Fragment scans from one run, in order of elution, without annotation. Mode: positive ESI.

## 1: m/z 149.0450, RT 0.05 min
<Mz>65.039 73.047 75.027 91.058 93.037 115.970 116.966 121.029 121.039 121.102 132.943 149.045</Mz>
<rel>9 42 24 100 51 27 12 15 10 9 10 56</rel>

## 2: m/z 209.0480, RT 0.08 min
<Mz>79.236 114.779 162.150 185.928 203.938</Mz>
<rel>14 14 13 22 100</rel>

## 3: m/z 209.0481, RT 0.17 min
<Mz>144.122 203.939 209.047</Mz>
<rel>22 100 32</rel>

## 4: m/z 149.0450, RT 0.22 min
<Mz>73.047 75.027 91.058 93.037 105.962 115.970 116.967 121.029 143.977 149.045</Mz>
<rel>38 23 100 35 8 26 17 21 9 52</rel>

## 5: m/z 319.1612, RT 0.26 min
<Mz>58.066 60.056 70.066 72.081 84.082 98.035 98.061 112.087 116.071 137.071 139.087 140.144 144.066 158.093 168.077 175.119 186.087 188.105 199.180 200.116 204.098 228.111 229.118 256.129 274.140 301.151 302.135 319.158</Mz>
<rel>12 11 62 5 4 3 5 4 33 3 6 9 6 9 4 15 8 3 3 6 47 7 29 14 13 29 6 100</rel>

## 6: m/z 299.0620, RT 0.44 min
<Mz>58.024 73.047 91.058 136.061 219.007 219.033 283.029 285.030 299.062</Mz>
<rel>5 5 6 14 9 35 17 12 100</rel>

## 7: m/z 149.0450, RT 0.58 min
<Mz>52.903 73.047 75.027 80.928 81.988 91.058 93.038 108.998 121.028 121.065 122.059 149.045</Mz>
<rel>10 40 31 10 9 100 52 10 29 17 11 59</rel>

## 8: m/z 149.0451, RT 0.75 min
<Mz>73.047 75.027 91.058 93.037 121.029 138.987 149.044</Mz>
<rel>50 23 100 48 22 10 54</rel>

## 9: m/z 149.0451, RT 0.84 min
<Mz>52.910 73.048 75.027 91.058 93.037 115.970 116.966 121.029 131.032 133.015 138.986 149.045</Mz>
<rel>9 47 26 100 48 16 10 29 10 9 12 58</rel>

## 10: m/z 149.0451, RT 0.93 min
<Mz>51.036 68.097 73.047 75.027 91.058 93.037 115.971 121.029 149.045</Mz>
<rel>9 9 52 17 100 51 15 31 63</rel>

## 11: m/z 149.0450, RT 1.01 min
<Mz>73.047 75.027 91.058 93.037 115.970 121.028 149.045</Mz>
<rel>38 37 100 38 19 31 45</rel>

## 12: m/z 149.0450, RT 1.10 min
<Mz>65.039 67.000 73.048 75.027 79.013 91.058 93.037 93.043 111.045 115.970 116.967 121.029 121.040 138.986 149.044</Mz>
<rel>24 5 17 13 4 55 20 5 10 13 6 100 29 5 37</rel>

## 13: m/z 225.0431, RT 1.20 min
<Mz>84.045 86.097 197.128 225.043</Mz>
<rel>9 20 8 100</rel>

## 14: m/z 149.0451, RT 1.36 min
<Mz>59.044 62.036 65.039 73.047 74.081 75.027 91.058 93.038 115.970 116.967 117.855 121.029 121.039 125.916 133.013 138.986 149.045</Mz>
<rel>8 8 29 38 9 27 99 45 21 15 11 100 16 9 10 9 60</rel>

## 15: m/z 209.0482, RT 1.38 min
<Mz>109.125 118.895 124.936 150.840 203.939</Mz>
<rel>17 17 15 18 100</rel>

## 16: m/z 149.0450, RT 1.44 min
<Mz>67.969 73.047 75.027 91.058 93.037 109.842 115.970 121.029 121.039 121.065 138.987 149.045</Mz>
<rel>8 39 24 100 48 9 18 46 14 8 10 56</rel>

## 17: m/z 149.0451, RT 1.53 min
<Mz>73.047 75.027 91.058 93.037 115.970 121.028 149.045</Mz>
<rel>32 28 100 44 25 36 55</rel>

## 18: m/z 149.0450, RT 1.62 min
<Mz>56.077 73.047 75.027 91.058 93.037 98.988 110.881 111.994 115.970 121.029 121.065 149.045</Mz>
<rel>9 39 28 100 54 9 9 8 20 30 23 49</rel>

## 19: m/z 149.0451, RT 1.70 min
<Mz>73.048 75.027 91.058 93.037 115.970 116.966 121.029 121.065 149.045</Mz>
<rel>41 28 100 60 31 12 22 27 64</rel>

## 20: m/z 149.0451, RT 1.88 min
<Mz>73.047 73.052 75.027 91.058 93.037 115.970 116.967 121.029 121.065 149.045</Mz>
<rel>40 10 32 100 39 24 11 26 10 58</rel>

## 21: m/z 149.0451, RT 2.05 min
<Mz>73.048 75.027 91.058 93.037 115.970 121.029 149.044</Mz>
<rel>58 30 100 55 26 14 53</rel>

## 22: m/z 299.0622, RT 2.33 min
<Mz>67.056 91.058 133.097 223.269 225.825 231.955 266.997 283.030 285.027 299.062</Mz>
<rel>5 8 6 19 6 6 8 24 13 100</rel>

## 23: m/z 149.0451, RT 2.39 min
<Mz>73.047 75.026 91.058 93.038 115.970 116.966 121.029 121.065 149.045</Mz>
<rel>56 36 100 56 20 18 29 11 65</rel>

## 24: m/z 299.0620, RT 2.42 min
<Mz>78.290 127.203 210.569 220.311 220.344 283.030 285.028 299.061</Mz>
<rel>5 5 5 15 14 17 8 100</rel>

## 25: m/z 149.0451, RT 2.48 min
<Mz>65.039 73.048 75.027 84.086 91.058 93.037 115.970 121.029 121.040 138.986 141.919 149.045</Mz>
<rel>13 47 38 9 100 51 18 28 10 13 10 39</rel>

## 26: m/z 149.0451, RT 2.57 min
<Mz>73.047 75.027 91.058 93.037 115.970 121.029 149.044</Mz>
<rel>43 22 100 56 22 25 53</rel>

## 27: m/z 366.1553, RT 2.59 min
<Mz>121.029 202.048 204.065 217.896 217.924 217.946 217.966 217.995 218.025 218.877 243.128 258.970 303.320 348.144</Mz>
<rel>7 8 8 10 22 33 15 6 8 6 7 6 7 100</rel>

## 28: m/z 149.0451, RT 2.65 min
<Mz>50.937 56.061 73.048 75.027 91.058 93.037 93.070 115.970 121.029 149.045</Mz>
<rel>10 8 48 21 100 52 11 16 22 48</rel>

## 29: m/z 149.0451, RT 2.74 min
<Mz>65.039 73.047 75.027 91.058 93.037 104.125 115.970 121.028 149.045</Mz>
<rel>11 55 28 100 49 10 22 26 60</rel>

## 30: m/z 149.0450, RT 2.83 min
<Mz>63.910 65.039 73.048 75.027 91.058 93.037 114.074 115.970 121.029 121.038 127.879 149.045</Mz>
<rel>10 19 63 31 100 37 12 18 63 14 12 53</rel>

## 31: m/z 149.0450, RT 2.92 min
<Mz>57.948 65.039 73.048 75.027 91.058 93.037 115.970 121.028 124.862 149.045</Mz>
<rel>11 12 48 44 100 53 19 40 10 63</rel>

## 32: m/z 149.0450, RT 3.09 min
<Mz>73.047 75.027 79.949 91.058 93.037 115.970 121.029 121.040 128.952 149.045</Mz>
<rel>54 24 12 100 48 14 34 11 11 58</rel>

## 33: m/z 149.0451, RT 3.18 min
<Mz>73.047 75.027 91.058 93.037 121.029 149.045</Mz>
<rel>54 21 100 46 25 49</rel>

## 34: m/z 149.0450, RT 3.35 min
<Mz>73.047 75.027 91.058 93.037 115.970 121.029 149.044</Mz>
<rel>56 30 100 38 13 34 59</rel>

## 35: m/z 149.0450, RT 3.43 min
<Mz>65.039 73.047 75.027 91.058 91.098 93.037 115.970 121.029 149.045</Mz>
<rel>13 55 30 100 12 46 14 26 65</rel>

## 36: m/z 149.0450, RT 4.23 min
<Mz>65.039 73.047 75.027 91.058 93.037 113.886 115.970 121.029 121.038 149.045</Mz>
<rel>21 46 29 100 61 12 14 65 15 71</rel>

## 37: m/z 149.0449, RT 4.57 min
<Mz>53.005 62.887 65.039 73.047 75.006 75.027 77.040 91.058 93.037 121.029 121.038 149.044</Mz>
<rel>9 9 21 38 11 28 10 100 51 53 14 56</rel>

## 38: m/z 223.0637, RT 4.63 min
<Mz>91.058 128.061 149.025 177.147 223.064</Mz>
<rel>58 18 15 100 49</rel>

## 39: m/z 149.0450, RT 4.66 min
<Mz>65.039 73.047 75.027 91.058 93.037 115.970 121.029 149.045</Mz>
<rel>12 39 23 100 37 9 27 50</rel>

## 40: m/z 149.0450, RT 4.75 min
<Mz>73.047 74.045 75.027 76.917 91.058 93.037 121.029 149.045</Mz>
<rel>38 10 25 10 100 42 25 44</rel>

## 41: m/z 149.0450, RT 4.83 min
<Mz>51.972 65.039 73.047 75.027 79.889 91.058 93.037 120.978 121.029 121.101 123.887 149.044</Mz>
<rel>11 24 37 25 11 100 42 12 36 13 11 59</rel>

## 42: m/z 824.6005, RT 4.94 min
<Mz>67.035 73.965 74.097 89.994 134.090 190.776 219.011 219.035 284.926 293.186 302.186 303.319 376.259 376.305 449.348</Mz>
<rel>2 2 77 2 2 2 10 7 2 3 3 3 100 2 25</rel>

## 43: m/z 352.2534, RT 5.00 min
<Mz>54.970 55.029 185.230 280.300 316.277 352.254</Mz>
<rel>4 5 4 100 58 29</rel>

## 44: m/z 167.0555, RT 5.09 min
<Mz>79.060 82.949 95.050 95.087 121.029 149.060 167.056</Mz>
<rel>6 5 100 6 15 18 9</rel>

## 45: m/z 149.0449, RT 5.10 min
<Mz>73.047 75.027 75.983 91.058 93.037 114.896 121.028 149.045</Mz>
<rel>31 20 9 100 37 10 46 38</rel>

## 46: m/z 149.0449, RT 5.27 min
<Mz>65.022 73.047 75.027 91.058 93.037 121.029 121.039 149.044</Mz>
<rel>11 51 19 100 38 44 20 51</rel>

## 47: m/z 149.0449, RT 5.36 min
<Mz>73.047 75.027 91.058 93.037 93.070 105.034 106.926 121.029 149.045</Mz>
<rel>51 44 100 41 16 31 13 48 76</rel>

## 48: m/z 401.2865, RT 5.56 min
<Mz>51.073 74.097 83.866 90.932 155.102 224.224 401.287</Mz>
<rel>5 15 4 4 5 11 100</rel>

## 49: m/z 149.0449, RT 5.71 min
<Mz>59.908 73.047 75.027 91.058 93.037 121.029 121.038 149.045</Mz>
<rel>13 54 32 100 43 84 24 45</rel>

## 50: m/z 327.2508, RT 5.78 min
<Mz>95.016 101.088 121.147 303.348 327.250</Mz>
<rel>20 6 5 9 100</rel>

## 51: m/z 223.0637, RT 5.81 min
<Mz>53.976 57.070 91.058 149.023 207.033 209.011 223.063</Mz>
<rel>11 14 39 100 11 16 37</rel>

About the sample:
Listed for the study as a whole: Botrytis cinerea, Bacillus subtilis
Mass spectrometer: Q Exactive HF
Method: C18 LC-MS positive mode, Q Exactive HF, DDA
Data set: Botrytis-Bacillus - Interaction
